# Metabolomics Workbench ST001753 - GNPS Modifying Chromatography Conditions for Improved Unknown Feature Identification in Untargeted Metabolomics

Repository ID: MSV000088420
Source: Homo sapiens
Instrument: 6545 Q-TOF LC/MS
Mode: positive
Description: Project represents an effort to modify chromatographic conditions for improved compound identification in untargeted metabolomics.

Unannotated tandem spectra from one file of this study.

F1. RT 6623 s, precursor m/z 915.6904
40.962 9%
46.066 34%
47.071 3%
55.055 3%
65.951 2%
90.975 4%
140.068 11%
147.111 3%
283.016 6%
317.208 5%
514.393 2%
569.447 5%
571.473 2%
597.483 3%
603.529 4%
615.501 9%
617.508 8%
643.526 3%
643.839 4%
655.559 5%
838.794 5%
847.675 42%
848.518 3%
848.679 13%
861.003 4%
865.911 4%
892.721 5%
915.700 100%

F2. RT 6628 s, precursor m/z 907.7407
46.066 15%
47.068 5%
118.093 2%
226.952 3%
281.875 1%
333.245 1%
335.894 1%
427.748 1%
470.911 2%
485.167 1%
498.906 2%
572.474 2%
603.727 2%
608.504 3%
613.484 5%
620.532 2%
627.529 9%
651.497 2%
676.849 1%
830.688 2%
839.612 1%
847.666 4%
871.494 3%
876.691 1%
907.732 100%

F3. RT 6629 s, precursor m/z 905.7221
69.030 5%
130.158 3%
310.927 5%
343.257 9%
486.867 4%
513.425 2%
520.856 9%
552.359 2%
569.682 3%
597.488 5%
605.495 2%
623.496 3%
646.843 4%
649.162 5%
649.481 4%
668.790 11%
701.745 6%
701.773 2%
745.966 2%
782.554 3%
801.222 4%
804.004 4%
837.620 6%
838.554 3%
844.722 4%
896.161 2%
897.010 14%
905.721 100%

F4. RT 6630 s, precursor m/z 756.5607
118.118 19%
158.962 100%
165.087 61%
184.074 34%
226.947 14%
330.921 34%
416.875 36%
447.191 45%
457.229 33%
482.429 64%
496.455 40%
511.462 50%
540.899 58%
552.939 53%
614.216 23%
696.559 16%

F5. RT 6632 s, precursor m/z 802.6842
184.073 15%
226.944 54%
245.219 8%
428.856 32%
529.426 9%
540.883 100%
540.970 3%
579.527 38%
598.757 17%
598.846 17%
630.621 42%
634.255 15%
682.394 17%
686.561 20%
734.723 7%
784.560 27%
787.493 26%

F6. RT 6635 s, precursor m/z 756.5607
64.978 10%
184.069 68%
226.942 26%
249.043 49%
342.123 27%
416.961 32%
481.421 36%
482.425 18%
484.860 39%
509.451 17%
510.446 38%
511.459 46%
525.481 12%
546.720 16%
642.421 50%
654.918 51%
655.033 7%
688.022 27%
696.568 29%
697.450 10%
699.447 60%
699.501 12%
720.824 4%
721.601 18%
725.522 9%
756.565 100%

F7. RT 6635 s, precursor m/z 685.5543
46.065 5%
64.975 4%
74.049 6%
203.177 5%
223.077 3%
226.947 6%
245.229 5%
247.243 3%
249.253 10%
317.205 44%
341.017 2%
355.072 3%
369.724 3%
373.245 2%
429.097 2%
431.094 6%
514.357 5%
568.793 3%
587.407 2%
611.852 3%
613.045 3%
651.415 2%
685.554 100%

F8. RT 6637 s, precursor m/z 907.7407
46.065 12%
60.056 14%
60.083 3%
109.103 4%
131.032 2%
158.959 2%
235.157 3%
301.217 5%
362.270 5%
362.925 11%
548.446 3%
655.611 3%
781.007 4%
801.079 5%
823.628 4%
834.986 2%
840.578 4%
840.691 1%
844.811 6%
847.688 1%
861.905 6%
866.988 3%
877.710 3%
880.515 3%
890.122 7%
890.678 3%
890.791 2%
907.733 100%

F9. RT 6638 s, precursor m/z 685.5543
57.069 2%
135.001 3%
165.989 2%
224.878 1%
316.190 3%
317.207 9%
326.882 4%
341.025 1%
342.013 4%
355.044 1%
356.073 2%
362.925 4%
371.363 1%
429.080 5%
429.260 2%
431.085 5%
453.328 1%
464.848 1%
568.315 2%
587.483 1%
618.227 4%
639.293 2%
669.513 3%
670.683 1%
678.088 1%
685.551 100%

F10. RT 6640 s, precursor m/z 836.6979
60.082 4%
61.074 6%
67.051 5%
90.975 12%
100.113 62%
226.944 5%
341.307 4%
523.473 4%
534.459 8%
548.473 5%
549.490 9%
550.353 3%
550.499 4%
563.476 10%
564.273 3%
577.421 4%
577.518 100%
578.519 16%
581.452 7%
605.528 6%
616.777 4%
624.506 4%
651.514 7%
654.611 4%
748.886 6%
777.533 4%
793.549 5%
834.570 5%

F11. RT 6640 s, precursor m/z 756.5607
184.075 100%
184.120 6%
348.879 11%
416.865 6%
427.734 7%
454.397 15%
479.188 11%
484.848 7%
495.431 9%
497.423 12%
510.449 44%
511.482 5%
512.236 4%
538.498 23%
573.374 10%
603.533 30%
672.770 18%
695.571 7%
696.562 49%
711.536 8%
722.915 10%
743.797 37%
743.824 18%

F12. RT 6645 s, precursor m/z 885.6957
59.062 6%
60.057 13%
83.086 11%
124.120 6%
203.051 3%
247.237 3%
313.268 3%
573.494 3%
575.500 100%
597.486 5%
603.535 4%
606.476 7%
649.737 4%
659.768 4%
683.007 4%
839.851 5%
869.663 7%
869.721 9%
885.692 90%
